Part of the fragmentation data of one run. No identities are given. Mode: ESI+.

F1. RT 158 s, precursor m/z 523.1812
+++ (>30%): 523.1803 | + (<5%): 503.1953; 173.1235; 86.0970; 84.0799

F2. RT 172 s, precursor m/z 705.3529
+++ (>30%): 505.2417; 226.1185 | ++ (5-30%): 644.0089; 506.2497; 488.2146; 390.1766; 340.1678; 312.1648; 243.1386; 227.1209; 201.1240; 198.1258; 173.1274; 115.0877

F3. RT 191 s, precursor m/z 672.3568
+++ (>30%): 445.2304; 314.1356; 213.0867 | ++ (5-30%): 446.2327; 427.2201; 330.1627; 315.1372; 233.1501; 228.1345; 217.0831; 215.1392; 200.1405; 187.1091; 185.0925

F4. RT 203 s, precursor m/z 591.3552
+++ (>30%): 177.1111; 133.0858; 89.0599 | ++ (5-30%): 343.1979; 235.1162; 192.0995; 175.0969; 171.1162; 136.0735; 134.0880; 131.0692; 129.1019; 120.0796; 86.0974

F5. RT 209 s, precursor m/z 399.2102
+++ (>30%): 399.2070; 182.0831; 115.9569 | ++ (5-30%): 361.1843; 349.1801; 166.0880; 120.0818

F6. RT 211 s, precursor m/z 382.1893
+++ (>30%): 382.1879; 86.0970 | ++ (5-30%): 349.1863; 183.1459; 84.0801

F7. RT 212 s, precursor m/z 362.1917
+++ (>30%): 362.1921 | ++ (5-30%): 359.6863; 233.0739; 196.0886; 177.1123; 133.0849; 120.0829; 89.0606 | + (<5%): 241.0830

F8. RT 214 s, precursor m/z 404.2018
+++ (>30%): 404.2006 | ++ (5-30%): 99.0441 | + (<5%): 401.6929; 393.2130; 391.1912; 349.1810; 347.1654; 331.1761; 305.1584; 261.1365; 233.0613; 155.0705; 129.1011; 89.0592

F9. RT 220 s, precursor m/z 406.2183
+++ (>30%): 406.2174 | ++ (5-30%): 133.0871; 89.0597 | + (<5%): 404.2123; 403.7104; 403.2072; 381.1939; 359.6893; 277.0963; 233.0691; 177.1137; 144.0749; 131.0684; 70.0665

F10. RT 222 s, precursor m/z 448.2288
+++ (>30%): 448.2299 | ++ (5-30%): 228.1484; 166.0858; 129.1024; 120.0816; 89.0605; 86.0973

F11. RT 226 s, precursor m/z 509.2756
+++ (>30%): 509.2745 | ++ (5-30%): 506.2682; 129.1026 | + (<5%): 507.2726; 506.7695; 481.2641; 449.2511; 437.2391; 305.1588; 177.1024; 144.0746; 136.0783; 120.0779; 86.0971

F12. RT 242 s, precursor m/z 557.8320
+++ (>30%): 177.1126; 133.0867; 124.0812; 89.0607 | ++ (5-30%): 532.9536; 525.2467; 175.0962; 155.0980; 146.0947; 144.0782; 102.0679; 90.0633; 87.0433; 80.0554

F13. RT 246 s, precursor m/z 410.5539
+++ (>30%): 408.8792; 251.0806; 233.0682; 207.0550; 196.0858; 189.0457; 133.0860; 130.0491

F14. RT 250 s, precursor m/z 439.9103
+++ (>30%): 439.9081; 438.2390; 437.9025; 161.0653; 133.0895 | ++ (5-30%): 277.0949; 240.1142; 233.0744; 120.0835; 89.0615

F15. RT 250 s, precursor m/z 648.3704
+++ (>30%): 648.3691 | + (<5%): 646.3430; 645.8653; 645.3573; 221.1398; 210.1190; 177.1143; 166.0918; 144.0789; 133.0872; 129.1043; 122.0656; 89.0601; 86.0984

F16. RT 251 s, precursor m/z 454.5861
+++ (>30%): 452.9136; 437.9034; 321.1215; 277.0972; 251.0855; 233.0741; 207.0586; 189.0462; 177.1146; 144.0790; 133.0875; 89.0618 | ++ (5-30%): 174.0753; 145.0208

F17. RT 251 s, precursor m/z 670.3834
+++ (>30%): 670.3832 | ++ (5-30%): 133.0873 | + (<5%): 667.3566; 567.3070; 408.1980; 347.1930; 221.1404; 210.1186; 188.1062; 177.1138; 166.0898; 144.0784; 129.1011; 89.0617

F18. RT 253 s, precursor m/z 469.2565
+++ (>30%): 469.2541; 467.2477 | ++ (5-30%): 245.1567; 233.0685; 210.1199; 189.0448; 177.1104; 161.1301; 144.0825; 133.0888; 129.0993; 89.0595

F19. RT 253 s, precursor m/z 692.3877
+++ (>30%): 692.3879 | ++ (5-30%): 166.0910; 133.0856 | + (<5%): 690.3965; 689.3759; 221.1426; 199.0921; 188.1038; 177.1171; 171.1504; 159.0904; 144.0744; 129.1022; 89.0574

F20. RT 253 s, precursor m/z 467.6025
+++ (>30%): 249.1418; 243.1359; 189.0450; 177.1099; 166.0915; 144.0787; 133.0854; 129.1015; 89.0604

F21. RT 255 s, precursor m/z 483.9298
+++ (>30%): 483.9286; 482.2621 | ++ (5-30%): 481.9163; 277.0938; 233.0736; 188.1041; 177.1134; 133.0872; 89.0597

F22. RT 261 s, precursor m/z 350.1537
+++ (>30%): 180.0478; 166.0861; 152.0542 | ++ (5-30%): 198.0600; 182.0498; 181.0499; 167.0904; 153.0557; 148.0781; 126.0923 | + (<5%): 200.0581; 199.0622; 187.8878; 106.0627

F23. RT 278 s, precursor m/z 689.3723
+++ (>30%): 689.3705 | + (<5%): 120.0825; 84.0421; 70.0653

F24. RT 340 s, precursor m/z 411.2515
+++ (>30%): 411.2498

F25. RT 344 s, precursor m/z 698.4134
+++ (>30%): 698.4107 | ++ (5-30%): 553.3186; 259.2068 | + (<5%): 175.1102; 173.0976

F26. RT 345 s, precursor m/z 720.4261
+++ (>30%): 720.4303 | ++ (5-30%): 717.9191; 717.4106; 695.4246; 260.2060; 259.2065; 133.0851; 89.0597 | + (<5%): 718.4338; 147.0795

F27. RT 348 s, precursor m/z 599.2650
+++ (>30%): 311.1270 | ++ (5-30%): 599.2631; 313.1249; 312.1300; 142.9384 | + (<5%): 329.1396

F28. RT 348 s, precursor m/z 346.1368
+++ (>30%): 154.9320; 136.9221 | ++ (5-30%): 323.1210; 305.1086; 243.1630; 225.1516; 190.9526; 172.9429 | + (<5%): 341.1325; 156.9324; 138.9174; 123.0476

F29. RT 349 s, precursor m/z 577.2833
+++ (>30%): 311.1271 | ++ (5-30%): 313.1281; 312.1303; 142.9387 | + (<5%): 329.1389

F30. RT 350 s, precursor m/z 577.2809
+++ (>30%): 311.1269 | ++ (5-30%): 313.1231; 312.1292; 142.9390 | + (<5%): 329.1389

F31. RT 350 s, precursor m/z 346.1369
+++ (>30%): 154.9336; 136.9219 | ++ (5-30%): 323.1189; 190.9534; 172.9426 | + (<5%): 341.1320; 324.1247; 305.1056; 261.1733; 192.8846; 156.9324; 138.9169

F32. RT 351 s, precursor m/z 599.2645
+++ (>30%): 311.1265 | ++ (5-30%): 599.2615; 313.1259; 312.1302; 142.9392 | + (<5%): 329.1404

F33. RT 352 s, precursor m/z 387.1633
+++ (>30%): 154.9321; 136.9221 | ++ (5-30%): 359.1424; 341.1314; 323.1205; 305.1097; 192.8801; 190.9535; 172.9428 | + (<5%): 324.1249; 306.1138; 272.8344; 243.1640; 138.9188

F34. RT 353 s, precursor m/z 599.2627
+++ (>30%): 311.1267 | ++ (5-30%): 599.2640; 313.1277; 312.1290; 142.9386 | + (<5%): 329.1388

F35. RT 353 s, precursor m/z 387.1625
+++ (>30%): 172.9428; 154.9329; 136.9219 | ++ (5-30%): 342.1344; 341.1312; 323.1192; 305.1084; 272.8346; 192.8799; 190.9537; 138.9169 | + (<5%): 359.1413; 306.1158; 290.8484

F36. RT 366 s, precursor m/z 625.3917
+++ (>30%): 625.3928; 622.0294 | ++ (5-30%): 623.0313; 540.0076; 477.9908 | + (<5%): 558.0186; 541.0089; 475.9946; 455.9890; 415.9725; 413.9767; 393.9717; 331.9544

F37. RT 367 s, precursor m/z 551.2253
+++ (>30%): 551.2267 | + (<5%): 471.2747; 447.2832; 440.1147; 431.2718; 277.2159; 228.9731; 212.9850; 142.9374; 133.0877

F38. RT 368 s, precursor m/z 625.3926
+++ (>30%): 625.3925; 622.0292 | ++ (5-30%): 623.0327; 540.0051; 477.9902 | + (<5%): 558.0159; 541.0076; 475.9935; 455.9875; 393.9727; 331.9576

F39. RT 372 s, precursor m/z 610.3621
+++ (>30%): 610.3617 | + (<5%): 608.3573; 607.8773; 607.3483; 539.2900; 525.2739; 437.2336; 331.1667; 177.1132; 166.0909; 133.0876; 102.0673; 89.0598; 87.0455

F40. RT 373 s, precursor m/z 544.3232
+++ (>30%): 544.3224 | ++ (5-30%): 133.0871 | + (<5%): 541.2932; 437.2425; 331.1738; 316.1904; 272.2221; 261.2117; 177.1094; 166.0876; 147.0811; 90.0564; 89.0606; 80.0528

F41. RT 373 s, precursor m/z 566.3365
+++ (>30%): 566.3346; 294.2038 | ++ (5-30%): 295.2089 | + (<5%): 526.2864; 458.1391; 316.1848; 177.1102; 147.0774; 133.0858

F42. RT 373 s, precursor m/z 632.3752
+++ (>30%): 632.3764 | ++ (5-30%): 316.1902 | + (<5%): 509.3860; 177.1094; 133.0865

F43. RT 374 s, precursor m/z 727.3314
+++ (>30%): 727.3315 | + (<5%): 627.3965; 625.3945; 607.3826; 277.2164; 233.1917; 177.1127; 133.0868

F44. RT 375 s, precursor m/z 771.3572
+++ (>30%): 771.3574 | + (<5%): 671.4238; 670.4238; 669.4221; 651.4089

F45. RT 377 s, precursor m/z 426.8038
+++ (>30%): 328.1805; 310.1688; 302.2010; 284.1901; 266.1805; 90.0558 | ++ (5-30%): 346.1906; 329.1820; 311.1735; 285.1925; 267.1839; 259.1580; 241.1472; 223.1392

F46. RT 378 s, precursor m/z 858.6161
+++ (>30%): 758.4737; 316.1870 | ++ (5-30%): 759.4765; 757.4673; 317.1894; 277.2166; 233.1923; 177.1125; 133.0868 | + (<5%): 856.4023; 855.3934; 779.5181; 221.1390; 89.0607

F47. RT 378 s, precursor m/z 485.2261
+++ (>30%): 485.2246; 434.7572; 434.2564 | ++ (5-30%): 482.7163; 482.2196; 435.2629; 390.1131; 389.0862; 345.0642; 316.1799; 301.0355; 277.0919; 243.1246; 233.0720

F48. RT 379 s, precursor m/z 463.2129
+++ (>30%): 463.2113; 412.7400; 412.2442; 301.0284; 233.0650; 165.0894; 121.0641 | ++ (5-30%): 361.0599; 257.0012; 244.0039

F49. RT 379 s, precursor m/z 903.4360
+++ (>30%): 903.4352 | ++ (5-30%): 802.4999; 277.2160; 133.0855 | + (<5%): 824.5482; 823.5400; 803.5057; 801.5026; 321.2428; 316.1880; 233.1919; 221.1418; 177.1132; 89.0610

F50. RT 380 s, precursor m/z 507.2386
+++ (>30%): 507.2372; 456.2711 | ++ (5-30%): 504.7326; 457.2748; 456.7714 | + (<5%): 504.2249; 491.3181; 389.0925; 345.0578; 233.0719; 207.0509

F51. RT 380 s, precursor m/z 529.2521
+++ (>30%): 529.2516; 478.7816; 478.2826 | ++ (5-30%): 526.2486; 479.7820; 479.2845 | + (<5%): 527.2384; 526.7411; 486.2586; 233.1898; 165.0874

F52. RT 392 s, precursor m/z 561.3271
+++ (>30%): 561.3230; 407.2033; 277.2174; 233.1902; 177.1143; 133.0870; 121.0642 | ++ (5-30%): 495.2523; 451.2296; 363.1781; 166.0909; 144.0765; 102.0676; 89.0614

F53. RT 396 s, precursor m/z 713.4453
+++ (>30%): 713.4460 | + (<5%): 387.2222

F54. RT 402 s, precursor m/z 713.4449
+++ (>30%): 713.4448

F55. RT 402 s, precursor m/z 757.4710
+++ (>30%): 757.4706

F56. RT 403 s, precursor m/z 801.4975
+++ (>30%): 801.4971 | + (<5%): 801.3271

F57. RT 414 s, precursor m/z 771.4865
+++ (>30%): 771.4855 | + (<5%): 769.3786

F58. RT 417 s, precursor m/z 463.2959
+++ (>30%): 419.2545; 215.0863; 156.0819 | ++ (5-30%): 393.2314; 161.0686

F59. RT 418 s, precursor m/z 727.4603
+++ (>30%): 727.4612 | + (<5%): 727.3529

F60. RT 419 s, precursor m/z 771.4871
+++ (>30%): 771.4863 | + (<5%): 292.2397

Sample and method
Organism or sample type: Homo sapiens
Mass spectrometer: maXis
Preparation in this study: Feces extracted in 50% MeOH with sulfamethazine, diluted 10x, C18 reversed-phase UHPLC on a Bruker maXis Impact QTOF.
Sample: treatment: no buffer; method: C18 RP-UHPLC, Bruker maXis Impact; extract: 50% methanol; material: feces; clinical group: HIV infection with opioid and methamphetamine addiction
Project: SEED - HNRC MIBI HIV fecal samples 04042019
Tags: CMI, SEED, HIV, fecal, Human
